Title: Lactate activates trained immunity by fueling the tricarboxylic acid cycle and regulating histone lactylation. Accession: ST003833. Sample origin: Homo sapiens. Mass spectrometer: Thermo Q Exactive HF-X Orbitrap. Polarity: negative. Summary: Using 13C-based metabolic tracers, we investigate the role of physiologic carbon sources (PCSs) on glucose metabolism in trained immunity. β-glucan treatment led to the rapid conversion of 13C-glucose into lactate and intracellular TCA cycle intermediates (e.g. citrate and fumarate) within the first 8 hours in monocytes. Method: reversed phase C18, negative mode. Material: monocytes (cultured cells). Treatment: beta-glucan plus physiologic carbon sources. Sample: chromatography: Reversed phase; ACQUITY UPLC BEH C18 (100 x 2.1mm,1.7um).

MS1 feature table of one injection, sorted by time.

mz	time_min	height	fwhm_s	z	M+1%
373.963	4.43	1.5e4	3	-	-
371.966	4.43	1.4e4	3	-	-
145.051	4.44	2.7e4	4	-	-
243.171	4.44	1.3e4	4	-	-
257.060	4.45	3.8e4	3	1	10
129.976	4.46	4.5e4	28	-	-
124.007	4.46	1.3e5	4	-	-
88.040	4.46	5.1e4	4	-	-
303.138	4.47	2.6e4	3	1	15
232.065	4.47	1.1e4	3	-	-
213.113	4.47	1.0e4	4	-	-
202.054	4.48	9.7e4	3	1	7
122.025	4.48	7.5e4	5	-	-
236.096	4.49	4.9e4	3	1	10
190.928	4.50	8.0e4	311	-	-
126.031	4.50	3.8e4	32	-	-
145.051	4.50	3.1e4	10	-	-
110.976	4.51	5.6e4	72	-	-
105.019	4.52	1.4e4	7	-	-
204.067	4.53	1.1e4	4	-	-
124.007	4.53	1.4e5	7	-	-
172.958	4.54	7.1e4	19	-	-
230.049	4.54	1.0e4	3	-	-
135.045	4.55	7.1e4	3	1	9
143.071	4.55	1.2e4	5	-	-
146.939	4.55	7.7e4	8	-	-
187.861	4.56	4.6e4	138	-	-
377.147	4.56	2.0e4	4	1	19
213.077	4.56	1.8e4	3	-	-
475.055	4.56	1.4e4	3	-	-
500.145	4.56	1.1e4	3	-	-
421.136	4.57	2.6e5	3	1	18
375.131	4.57	2.1e5	3	1	12
438.126	4.57	1.5e5	3	1	16
160.842	4.57	1.3e5	12	1	4
164.836	4.57	3.6e4	104	-	-
189.858	4.57	3.0e4	107	-	-
376.139	4.57	2.3e4	4	-	-
511.105	4.57	1.2e4	4	-	-
141.868	4.57	1.1e4	109	-	-
323.076	4.58	1.7e4	4	-	-
122.025	4.59	7.5e4	4	-	-
146.961	4.60	5.7e4	8	-	-
135.031	4.60	1.2e4	5	-	-
140.986	4.63	1.6e4	5	-	-
122.025	4.64	7.9e4	8	-	-
102.949	4.64	2.2e4	24	-	-
260.092	4.64	2.3e4	4	1	17
225.007	4.66	1.2e4	3	-	-
146.966	4.66	6.4e4	15	-	-
134.047	4.66	4.2e4	8	-	-
145.051	4.67	2.5e4	6	-	-
189.113	4.68	2.5e4	4	1	13
146.961	4.68	5.0e4	4	-	-
161.046	4.68	4.3e4	73	-	-
124.007	4.70	1.5e5	7	-	-
231.124	4.71	1.0e4	3	-	-
146.961	4.72	5.3e4	4	-	-
299.070	4.72	1.7e4	3	-	-
230.049	4.72	1.0e4	3	-	-
290.106	4.73	1.1e4	3	-	-
102.957	4.73	6.8e4	12	-	-
458.160	4.73	1.4e4	4	-	-
171.103	4.74	4.7e4	9	-	-
167.056	4.75	1.7e4	25	-	-
105.019	4.75	1.3e4	5	-	-
173.118	4.75	1.7e4	3	-	-
124.007	4.77	1.6e5	7	-	-
130.087	4.77	7.1e4	11	-	-
301.086	4.78	3.7e4	3	1	14
119.050	4.78	1.6e4	3	-	-
145.051	4.78	2.6e4	3	-	-
122.025	4.79	7.5e4	4	-	-
146.939	4.80	7.6e4	112	-	-
135.031	4.81	1.1e4	4	-	-
104.954	4.81	2.7e4	15	-	-
169.087	4.82	1.1e4	5	-	-
105.019	4.83	1.5e4	5	-	-
102.957	4.83	7.8e4	13	-	-
88.040	4.83	5.2e4	3	-	-
260.096	4.83	2.1e4	3	-	-
170.871	4.84	1.3e4	144	-	-
146.961	4.85	5.1e4	6	-	-
265.065	4.85	2.1e4	3	-	-
94.981	4.85	3.4e4	43	-	-
122.025	4.86	7.6e4	5	-	-
130.087	4.86	6.7e4	6	-	-
146.966	4.86	5.6e4	2	-	-
88.040	4.86	5.3e4	5	-	-
140.986	4.86	1.6e4	11	-	-
145.051	4.87	2.6e4	3	-	-
172.958	4.87	6.4e4	98	-	-
255.124	4.88	1.3e4	4	-	-
124.007	4.90	1.7e5	5	-	-
135.031	4.91	1.2e4	6	-	-
149.061	4.92	2.5e4	3	1	18
238.058	4.92	1.6e4	3	-	-
146.966	4.94	7.2e4	8	-	-
122.025	4.95	7.6e4	5	-	-
145.051	4.95	2.8e4	35	-	-
